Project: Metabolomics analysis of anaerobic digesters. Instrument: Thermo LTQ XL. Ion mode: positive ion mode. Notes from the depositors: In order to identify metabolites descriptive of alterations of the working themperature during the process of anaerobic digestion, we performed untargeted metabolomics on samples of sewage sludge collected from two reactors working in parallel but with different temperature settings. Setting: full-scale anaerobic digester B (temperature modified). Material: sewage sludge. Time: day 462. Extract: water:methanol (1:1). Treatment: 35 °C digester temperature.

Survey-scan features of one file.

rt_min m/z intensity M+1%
21.34 82.970 1.0e4 -
21.38 181.028 2.0e5 -
21.38 117.113 3.9e4 -
21.38 146.099 1.1e4 -
21.40 60.044 4.0e5 -
21.40 124.095 2.3e4 -
21.41 287.117 1.1e5 12
21.41 120.966 3.1e4 -
21.41 242.087 1.3e4 -
21.41 398.002 1.2e4 -
21.41 524.305 8.1e3 -
21.41 104.992 8.1e3 -
21.43 286.108 2.0e4 -
21.43 247.209 7.9e3 -
21.44 165.109 2.8e5 6
21.44 286.119 3.1e4 -
21.44 344.167 1.7e4 -
21.44 286.122 1.2e4 -
21.46 83.060 9.0e3 -
21.47 112.896 2.2e4 -
21.47 166.116 9.0e3 -
21.47 158.985 8.2e3 -
21.49 140.001 1.4e5 -
21.49 146.094 1.8e4 -
21.49 199.180 8.9e3 -
21.50 164.140 1.7e4 -
21.50 286.106 1.4e4 -
21.52 81.988 1.7e4 -
21.52 378.321 7.8e3 -
21.55 165.109 2.7e5 -
21.55 325.072 1.7e4 -
21.55 146.099 1.2e4 -
21.56 391.225 7.6e3 -
21.58 222.005 8.3e3 -
21.59 146.093 2.1e4 -
21.59 326.067 1.0e4 -
21.65 98.975 1.1e4 -
21.65 104.992 9.0e3 -
21.67 165.109 2.9e5 -
21.67 140.001 1.4e5 -
21.68 166.106 1.8e5 -
21.68 241.049 1.2e4 -
21.68 124.087 1.0e4 -
21.68 326.067 1.0e4 -
21.70 146.094 1.5e4 -
21.70 384.082 1.1e4 -
21.70 438.379 7.8e3 -
21.71 112.896 1.8e4 -
21.71 459.350 8.6e3 -
21.73 120.966 1.5e4 -
21.73 286.119 1.4e4 -
21.73 164.121 1.2e4 -
21.77 166.106 1.6e5 -
21.77 153.090 3.1e4 -
21.77 212.087 1.1e4 -
21.77 163.968 7.8e3 -
21.79 60.044 4.1e5 -
21.79 165.109 2.9e5 -
21.85 64.015 2.2e5 -
21.85 74.096 9.6e4 -
21.85 479.279 1.4e4 -
21.86 165.109 3.1e5 -
21.86 354.941 9.1e3 -
21.86 356.352 8.3e3 -
21.88 164.099 1.6e4 -
21.88 194.117 9.7e3 -
21.91 105.042 8.6e3 -
21.94 289.113 8.2e3 -
21.94 204.995 8.0e3 -
21.95 64.015 2.1e5 -
21.95 96.921 9.3e3 -
21.95 251.185 7.5e3 -
22.00 165.109 2.8e5 -
22.01 503.376 9.0e3 -
22.01 97.076 7.6e3 -
22.03 326.067 1.1e4 -
22.06 117.113 4.9e4 -
22.06 178.125 2.3e4 -
22.07 60.044 4.1e5 -
22.07 286.107 1.3e4 -
22.09 164.116 2.9e4 -
22.09 155.154 9.5e3 -
22.09 267.172 8.6e3 -
22.09 325.069 8.0e3 -
22.09 165.116 7.9e3 -
22.09 158.985 7.8e3 -
22.10 64.015 2.3e5 -
22.10 112.895 2.4e4 -
22.10 146.093 2.0e4 -
22.10 104.107 1.3e4 -
22.13 164.122 1.2e4 -
22.13 281.189 9.2e3 -
22.15 114.091 1.3e4 -
22.16 120.966 1.1e4 -
22.16 164.140 1.0e4 -
22.16 611.355 1.0e4 -
22.18 60.044 4.4e5 -
22.18 146.093 1.4e4 -
22.18 391.284 1.2e4 -
22.18 328.321 9.0e3 -
